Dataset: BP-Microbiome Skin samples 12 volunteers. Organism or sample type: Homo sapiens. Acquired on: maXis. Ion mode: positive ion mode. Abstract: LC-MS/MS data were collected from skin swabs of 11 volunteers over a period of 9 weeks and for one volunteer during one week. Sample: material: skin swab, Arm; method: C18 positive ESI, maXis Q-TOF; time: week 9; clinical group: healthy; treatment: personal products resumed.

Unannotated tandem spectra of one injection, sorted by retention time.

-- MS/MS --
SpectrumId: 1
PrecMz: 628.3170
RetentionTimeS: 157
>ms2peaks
626.2577 | 0.63
625.0693 | 0.58
561.8685 | 0.71
557.0912 | 0.59
538.2688 | 0.75
520.5406 | 0.59
505.0375 | 0.63
483.1393 | 0.65
481.2274 | 0.91
473.2238 | 0.58
458.2304 | 0.57
411.7041 | 0.73
381.9146 | 0.65
380.1606 | 0.62
352.1721 | 0.94
351.1321 | 0.63
343.1836 | 0.59
335.2168 | 0.77
334.1985 | 0.56
297.1189 | 0.65
285.0789 | 0.62
263.0695 | 0.57
261.0260 | 0.56
257.0522 | 0.62
228.1275 | 1.00
156.0735 | 0.87
151.0532 | 0.71
142.0892 | 0.67

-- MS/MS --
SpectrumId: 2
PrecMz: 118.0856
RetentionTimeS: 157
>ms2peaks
118.0860 | 1.00
100.9957 | 0.27

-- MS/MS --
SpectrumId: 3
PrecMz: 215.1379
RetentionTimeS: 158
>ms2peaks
215.1360 | 0.56
198.0060 | 0.44
197.1258 | 0.46
181.1227 | 0.37
181.0966 | 0.55
173.1514 | 0.42
172.1336 | 0.54
155.1288 | 0.61
155.0991 | 0.53
154.1199 | 0.35
145.0619 | 0.50
141.0532 | 0.40
137.0983 | 1.00
121.1028 | 0.69
109.1070 | 0.31
107.0822 | 0.49
107.0493 | 0.41

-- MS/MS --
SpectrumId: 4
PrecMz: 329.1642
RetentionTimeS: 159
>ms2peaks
329.1658 | 0.42
312.6830 | 0.55
312.0085 | 0.50
311.1382 | 0.40
311.0646 | 0.43
299.1892 | 0.53
296.1231 | 0.46
288.0711 | 0.43
287.0645 | 0.61
275.1351 | 0.85
269.1376 | 1.00
265.1699 | 0.50
256.1197 | 0.45
253.1000 | 0.45
234.0843 | 0.49
223.0165 | 0.60
202.0803 | 0.48
189.1260 | 0.42
174.0751 | 0.75
173.0653 | 0.51
156.0713 | 0.48
155.0696 | 0.47
153.0635 | 0.45
149.0949 | 0.51
147.1333 | 0.42
125.0906 | 0.34
108.0514 | 0.48
107.0927 | 0.46

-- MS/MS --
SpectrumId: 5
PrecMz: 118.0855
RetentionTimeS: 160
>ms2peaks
118.0871 | 1.00
101.9271 | 0.12

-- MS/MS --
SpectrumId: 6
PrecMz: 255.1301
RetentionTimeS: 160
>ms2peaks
255.1300 | 0.59
253.1570 | 0.37
244.9721 | 0.40
240.0992 | 0.39
239.1513 | 0.37
232.0178 | 0.33
226.9645 | 0.47
221.1177 | 0.53
213.9696 | 0.51
195.0966 | 1.00
193.1248 | 0.41
183.1083 | 0.40
177.1163 | 0.47
169.0098 | 0.36
165.0941 | 0.33
163.0722 | 0.57
155.1613 | 0.05
151.0218 | 0.20
129.1016 | 0.47
121.0834 | 0.27
112.0533 | 0.45
109.1038 | 0.51
109.0457 | 0.37
97.0653 | 0.19

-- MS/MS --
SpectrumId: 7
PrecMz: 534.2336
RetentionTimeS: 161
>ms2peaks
495.4572 | 0.29
481.2896 | 0.36
480.6574 | 0.25
464.1743 | 0.39
451.1719 | 0.53
375.1394 | 0.27
367.1240 | 0.22
356.1573 | 0.25
315.1875 | 0.26
315.1082 | 0.36
310.1084 | 0.27
303.1263 | 0.22
297.1086 | 0.28
285.1366 | 0.25
283.0960 | 0.39
275.1650 | 0.33
272.0957 | 0.22
271.0946 | 0.69
227.1143 | 0.30
179.0689 | 0.36
168.0721 | 0.24
167.0693 | 0.25
158.1220 | 0.25
150.0583 | 0.24
138.0593 | 0.23
137.0565 | 1.00
127.0549 | 0.24
123.0469 | 0.25

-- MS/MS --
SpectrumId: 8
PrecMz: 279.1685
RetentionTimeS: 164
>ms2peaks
277.1203 | 0.23
260.1828 | 0.66
260.0893 | 0.32
250.0885 | 0.39
245.1678 | 0.44
243.1549 | 0.46
237.0835 | 0.19
233.1756 | 0.31
233.1422 | 0.60
232.1144 | 0.54
230.2525 | 0.06
227.1290 | 0.34
225.1440 | 0.38
219.0501 | 0.61
209.0286 | 0.32
206.0730 | 0.41
191.0824 | 1.00
176.1280 | 0.44
163.0771 | 0.06
161.0601 | 0.51
145.8892 | 0.06
120.0814 | 0.56
105.0656 | 0.45

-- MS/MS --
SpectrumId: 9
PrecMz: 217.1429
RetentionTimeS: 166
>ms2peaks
217.1402 | 0.93
207.7858 | 0.13
201.1120 | 0.42
199.1013 | 0.46
191.0470 | 0.27
183.0975 | 0.34
174.0903 | 0.37
174.0682 | 0.34
173.0825 | 1.00
163.1125 | 0.26
155.0670 | 0.33
143.0744 | 0.40
129.0545 | 0.28
125.0882 | 0.23
105.9354 | 0.04

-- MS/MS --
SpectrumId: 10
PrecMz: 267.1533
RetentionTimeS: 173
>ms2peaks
267.1538 | 1.00
255.0543 | 0.23
251.1674 | 0.22
251.1295 | 0.16
250.1539 | 0.24
250.1129 | 0.23
249.1132 | 0.69
249.0390 | 0.09
238.9445 | 0.25
234.1079 | 0.23
233.1113 | 0.20
214.9120 | 0.32
209.1574 | 0.27
205.1490 | 0.32
189.1199 | 0.27
189.0844 | 0.09
188.0934 | 0.17
173.0858 | 0.17
172.8818 | 0.26
169.0867 | 0.20
167.0970 | 0.18
159.0828 | 0.27
152.1054 | 0.42
145.0928 | 0.17
144.0578 | 0.29
141.0648 | 0.21
115.0845 | 0.19
97.0630 | 0.26

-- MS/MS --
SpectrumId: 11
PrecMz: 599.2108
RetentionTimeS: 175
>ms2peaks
599.2108 | 1.00
580.2330 | 0.42
578.1184 | 0.43
513.1647 | 0.48
481.2620 | 0.36
451.1132 | 0.42
430.1748 | 0.38
406.2205 | 0.33
405.1900 | 0.79
400.1406 | 0.46
375.1037 | 0.37
375.0575 | 0.41
372.1833 | 0.43
371.0988 | 0.33
363.2026 | 0.62
330.1296 | 0.34
314.9643 | 0.36
249.1158 | 0.46
247.0886 | 0.44
234.0929 | 0.37
233.0812 | 0.38
219.1027 | 0.41
205.0473 | 0.52
181.0503 | 0.33
167.0714 | 0.41
166.0657 | 0.49
163.0717 | 0.35
125.0992 | 0.46

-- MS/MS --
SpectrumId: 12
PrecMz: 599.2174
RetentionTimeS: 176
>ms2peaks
581.2640 | 0.34
557.1811 | 0.40
551.1863 | 0.40
541.1236 | 0.38
478.6542 | 0.39
417.1534 | 0.45
405.1842 | 0.42
339.1267 | 0.38
325.1144 | 0.34
284.1603 | 0.44
257.9394 | 0.46
250.1640 | 0.39
250.1149 | 0.44
249.1127 | 1.00
234.9732 | 0.42
234.1207 | 0.36
233.0823 | 0.37
221.0406 | 0.37
219.0972 | 0.42
209.0804 | 0.34
205.0568 | 0.42
197.0786 | 0.42
193.0859 | 0.34
187.0457 | 0.40
186.0113 | 0.41
181.0450 | 0.34
175.0770 | 0.36
155.1215 | 0.36

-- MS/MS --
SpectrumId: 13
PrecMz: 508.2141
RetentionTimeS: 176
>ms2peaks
508.2196 | 0.33
506.1316 | 0.71
505.6013 | 0.33
505.1366 | 1.00
503.0744 | 0.32
447.2379 | 0.38
394.1205 | 0.44
371.3560 | 0.35
338.1024 | 0.32
331.1822 | 0.34
329.1420 | 0.35
315.1696 | 0.39
313.1436 | 0.36
313.1068 | 0.40
312.1137 | 0.32
311.1246 | 0.61
291.0274 | 0.33
267.1644 | 0.44
267.0669 | 0.35
251.0483 | 0.42
239.1234 | 0.35
226.1444 | 0.48
225.1560 | 0.33
213.0369 | 0.31
211.0771 | 0.39
182.0497 | 0.34
175.0349 | 0.52
136.0716 | 0.37

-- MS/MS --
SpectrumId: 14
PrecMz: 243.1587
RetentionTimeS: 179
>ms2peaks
227.1343 | 1.00
227.0957 | 0.30
227.0658 | 0.47
225.1137 | 0.48
224.1962 | 0.24
209.1577 | 0.33
207.1500 | 0.43
205.9272 | 0.05
194.1007 | 0.52
189.1119 | 0.36
185.0822 | 0.42
183.1100 | 0.39
173.0882 | 0.51
163.1251 | 0.52
161.1002 | 0.38
157.1158 | 0.43
144.1129 | 0.54
143.1027 | 0.43
125.0948 | 0.38
112.0846 | 0.48
110.0337 | 0.48
97.0964 | 0.19
93.0685 | 0.47

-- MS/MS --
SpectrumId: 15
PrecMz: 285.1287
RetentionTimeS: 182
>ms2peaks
285.1329 | 0.46
283.2627 | 0.30
279.1358 | 0.38
275.0820 | 0.34
265.1404 | 0.58
257.0715 | 0.50
251.1410 | 1.00
249.1335 | 0.48
233.1117 | 0.75
230.1226 | 0.33
215.1456 | 0.48
211.1665 | 0.59
211.0596 | 0.33
210.9123 | 0.24
209.1865 | 0.23
208.1355 | 0.36
207.0099 | 0.14
204.2079 | 0.05
203.1072 | 0.31
198.9779 | 0.38
163.0821 | 0.42
158.9954 | 0.32
141.1335 | 0.17
102.0614 | 0.39

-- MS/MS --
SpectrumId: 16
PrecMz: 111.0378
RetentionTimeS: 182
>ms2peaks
109.0330 | 1.00

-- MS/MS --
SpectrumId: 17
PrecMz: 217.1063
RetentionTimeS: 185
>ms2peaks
217.1040 | 1.00
202.1083 | 0.32
201.1147 | 0.29
199.0901 | 0.40
198.1207 | 0.18
194.9659 | 0.30
181.0853 | 0.18
173.0860 | 0.19
171.0989 | 0.20
155.0719 | 0.29
155.0149 | 0.34
135.1223 | 0.11
130.1226 | 0.16

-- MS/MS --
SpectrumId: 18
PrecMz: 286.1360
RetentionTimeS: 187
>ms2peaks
286.1353 | 0.84
284.2875 | 0.37
269.1380 | 0.95
268.8305 | 0.18
267.1480 | 0.75
253.1471 | 0.47
252.1297 | 0.72
251.1269 | 0.41
242.1856 | 0.72
240.9096 | 0.07
211.1282 | 0.42
209.1164 | 0.65
205.0156 | 0.45
191.1048 | 0.23
173.0573 | 0.73
169.0896 | 0.72
161.1256 | 0.80
157.0761 | 0.65
149.1317 | 0.55
139.0770 | 0.57
109.0621 | 1.00

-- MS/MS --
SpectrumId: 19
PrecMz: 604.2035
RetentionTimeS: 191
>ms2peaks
604.2034 | 0.97
503.0565 | 0.28
452.1575 | 0.30
441.1753 | 0.31
440.1487 | 0.27
417.1234 | 0.27
416.1628 | 0.52
415.1648 | 0.88
401.1686 | 0.34
369.2291 | 0.28
323.1459 | 0.26
319.1177 | 0.27
315.0954 | 0.26
312.1031 | 0.31
309.0865 | 0.31
263.0775 | 0.67
245.0694 | 1.00
223.0920 | 0.58
219.0981 | 0.29
217.0891 | 0.29
209.0602 | 0.28
206.0930 | 0.37
205.0840 | 0.26
197.0786 | 0.32
193.0831 | 0.25
183.0327 | 0.32
167.0717 | 0.31
157.0463 | 0.26

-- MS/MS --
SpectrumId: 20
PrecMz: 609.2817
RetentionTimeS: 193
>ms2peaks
585.9562 | 0.33
565.9623 | 0.28
480.7007 | 0.34
422.2018 | 0.27
421.1811 | 0.42
419.1867 | 0.28
405.2003 | 0.28
401.1449 | 0.40
372.0882 | 0.27
362.0261 | 0.30
344.0686 | 0.33
343.1031 | 0.31
337.0689 | 0.30
275.1384 | 0.28
257.0782 | 0.31
241.1320 | 0.31
235.0894 | 0.28
234.0660 | 0.28
233.0746 | 1.00
220.1107 | 0.40
217.0863 | 0.51
211.0974 | 0.30
209.0632 | 0.28
205.0856 | 0.28
185.0420 | 0.27
181.0828 | 0.30
167.0712 | 0.28
130.0842 | 0.31

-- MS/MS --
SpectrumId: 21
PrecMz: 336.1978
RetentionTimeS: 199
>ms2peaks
326.0864 | 0.35
321.1620 | 0.26
311.0539 | 0.19
306.7842 | 0.24
301.8460 | 0.17
301.1600 | 0.38
300.1560 | 0.21
284.1590 | 0.28
283.1960 | 0.22
283.1478 | 1.00
275.1250 | 0.31
271.9982 | 0.24
269.0522 | 0.28
265.1632 | 0.18
236.1661 | 0.16
233.1179 | 0.27
228.1247 | 0.28
227.1316 | 0.25
223.1648 | 0.23
209.1205 | 0.19
202.1113 | 0.42
181.1228 | 0.27
166.0787 | 0.18
163.1075 | 0.17
159.9620 | 0.27
153.1200 | 0.30
111.0496 | 0.20
87.0402 | 0.24

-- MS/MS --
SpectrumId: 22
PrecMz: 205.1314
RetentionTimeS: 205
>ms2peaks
205.1279 | 1.00
186.9938 | 0.23
185.2202 | 0.05
185.1120 | 0.11
185.0768 | 0.36
181.0397 | 0.30
178.1200 | 0.32
155.0965 | 0.04
153.0460 | 0.11
125.0926 | 0.38
111.0369 | 0.40

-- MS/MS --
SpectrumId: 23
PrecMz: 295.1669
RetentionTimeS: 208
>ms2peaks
295.1643 | 1.00
291.0814 | 0.20
290.1325 | 0.25
279.2354 | 0.22
279.1856 | 0.32
277.1962 | 0.41
277.1506 | 0.87
259.1541 | 0.43
249.1837 | 0.23
247.1246 | 0.33
243.1672 | 0.26
241.1442 | 0.46
221.0759 | 0.21
212.1353 | 0.25
205.9416 | 0.25
195.1075 | 0.23
175.1136 | 0.24
172.0910 | 0.25
168.9836 | 0.25
165.1270 | 0.32
147.1090 | 0.30
139.1170 | 0.31
138.0613 | 0.29
127.0681 | 0.23
121.0399 | 0.60
99.0790 | 0.25
95.0486 | 0.27
93.0455 | 0.30

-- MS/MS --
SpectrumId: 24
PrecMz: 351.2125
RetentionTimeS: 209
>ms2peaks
351.2145 | 1.00
349.3804 | 0.20
349.1872 | 0.17
335.1883 | 0.42
334.1046 | 0.16
333.1460 | 0.19
327.1572 | 0.17
305.0529 | 0.24
293.0727 | 0.17
287.0934 | 0.35
278.1771 | 0.18
274.9868 | 0.18
270.2243 | 0.14
266.1484 | 0.21
239.1389 | 0.14
237.0978 | 0.22
235.0982 | 0.18
228.0979 | 0.20
217.0805 | 0.20
217.0365 | 0.16
209.1236 | 0.35
191.0390 | 0.22
169.1208 | 0.22
167.0718 | 0.15
161.0930 | 0.22
111.0853 | 0.22
107.0515 | 0.25
87.0458 | 0.27

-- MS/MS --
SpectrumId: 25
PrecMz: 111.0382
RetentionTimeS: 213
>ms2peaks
109.0351 | 0.80
108.0141 | 0.89
105.0167 | 0.81
102.0333 | 1.00
99.0110 | 0.93
97.0293 | 0.73
96.0124 | 0.92
88.0203 | 0.86
87.0012 | 0.64
79.0161 | 0.70

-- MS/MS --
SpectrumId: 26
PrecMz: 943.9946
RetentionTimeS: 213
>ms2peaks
943.9987 | 1.00
942.3304 | 0.22
941.2872 | 0.23
941.1226 | 0.21
860.9139 | 0.23
822.2545 | 0.20
821.6674 | 0.21
716.2310 | 0.21
653.0542 | 0.25
603.3189 | 0.24
596.7742 | 0.26
555.8391 | 0.21
541.1460 | 0.26
528.9606 | 0.21
527.1106 | 0.20
505.0331 | 0.21
487.2467 | 0.32
483.0651 | 0.24
437.1172 | 0.31
379.1148 | 0.22
373.9151 | 0.20
321.2008 | 0.30
299.0924 | 0.28
279.1822 | 0.25
267.9965 | 0.20
250.0882 | 0.25
192.0759 | 0.30
160.1228 | 0.21

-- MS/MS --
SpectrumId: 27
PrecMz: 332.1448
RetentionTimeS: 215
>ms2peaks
314.2030 | 0.29
313.1960 | 0.32
301.0761 | 0.37
295.1841 | 0.31
295.1383 | 0.26
295.1110 | 0.29
287.1317 | 0.35
277.1830 | 0.32
268.1496 | 0.36
261.1514 | 0.36
255.0928 | 0.30
245.0649 | 0.29
241.0391 | 0.32
221.0594 | 0.50
211.0701 | 0.35
210.0702 | 0.35
203.0534 | 0.30
193.0692 | 0.29
183.1052 | 0.27
182.0630 | 0.35
167.0641 | 0.31
164.0635 | 0.38
150.0606 | 0.36
149.0589 | 1.00
139.1098 | 0.35
137.0588 | 0.26
107.0473 | 0.39
102.0895 | 0.44

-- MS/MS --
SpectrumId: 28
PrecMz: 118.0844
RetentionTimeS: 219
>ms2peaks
118.0853 | 1.00
101.0281 | 0.20
100.0232 | 0.19
78.0103 | 0.21

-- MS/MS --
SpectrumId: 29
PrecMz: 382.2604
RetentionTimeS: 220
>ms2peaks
365.2593 | 0.37
364.2464 | 0.80
362.2451 | 0.21
359.2555 | 0.45
357.1177 | 0.59
347.2689 | 0.32
340.1119 | 0.67
337.0905 | 0.33
329.2529 | 0.17
323.1707 | 0.49
321.1903 | 0.31
320.0762 | 0.55
319.0669 | 0.60
315.0846 | 0.49
309.1389 | 0.68
299.1304 | 0.41
290.2149 | 1.00
275.1249 | 0.29
267.1219 | 0.39
265.0789 | 0.34
215.1456 | 0.39
205.0952 | 0.38
183.1079 | 0.38
166.0966 | 0.37
157.1035 | 0.23
145.0500 | 0.30
135.0762 | 0.49
109.0994 | 0.56

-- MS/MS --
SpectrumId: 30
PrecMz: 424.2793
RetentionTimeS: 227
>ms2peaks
424.2768 | 1.00
422.2549 | 0.51
421.6588 | 0.45
407.4163 | 0.34
405.2243 | 0.48
391.1899 | 0.46
378.2683 | 0.40
372.1726 | 0.48
359.2514 | 0.38
356.0708 | 0.44
351.1327 | 0.54
307.1920 | 0.42
283.1962 | 0.39
282.1600 | 0.45
265.1343 | 0.45
250.1798 | 0.43
237.0898 | 0.41
227.0333 | 0.46
225.1441 | 0.40
219.1326 | 0.62
215.1312 | 0.75
205.0015 | 0.39
163.1051 | 0.32
147.0466 | 0.57
128.0674 | 0.60
116.0765 | 0.48
110.0672 | 0.62
80.0249 | 0.38
